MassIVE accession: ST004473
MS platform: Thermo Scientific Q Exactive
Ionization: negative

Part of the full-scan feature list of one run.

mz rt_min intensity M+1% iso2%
187.861 1.09 4.9e5 - -
189.858 1.09 3.1e5 - -
154.928 1.10 1.5e6 - -
78.959 1.10 1.2e6 - -
136.892 1.10 1.1e6 - -
92.928 1.10 1.1e6 - -
223.020 1.10 1.0e6 - -
117.019 1.10 1.0e6 - -
208.935 1.10 1.0e6 - -
116.973 1.10 8.0e5 - -
94.925 1.10 7.8e5 - -
221.053 1.10 7.5e5 - -
201.026 1.10 7.4e5 - -
165.019 1.10 7.1e5 - -
154.947 1.10 6.7e5 - -
174.947 1.10 5.7e5 - -
129.019 1.10 5.3e5 - -
174.993 1.10 4.9e5 - -
169.834 1.10 4.7e5 - -
164.072 1.10 4.7e5 - -
156.925 1.10 4.5e5 - -
156.991 1.10 4.3e5 - -
135.895 1.10 4.2e5 - -
239.060 1.10 4.2e5 - -
167.837 1.10 4.0e5 - -
210.932 1.10 3.9e5 - -
192.959 1.10 3.6e5 - -
133.014 1.10 3.4e5 - -
181.010 1.10 3.4e5 - -
147.030 1.10 2.9e5 - -
95.980 1.10 2.8e5 - -
254.961 1.10 2.8e5 - -
187.098 1.10 2.7e5 - -
115.004 1.10 2.7e5 - -
284.130 1.10 2.6e5 - -
211.134 1.10 2.4e5 - -
255.822 1.10 2.4e5 - -
173.957 1.10 2.4e5 - -
153.869 1.10 2.3e5 - -
121.071 1.10 2.2e5 - -
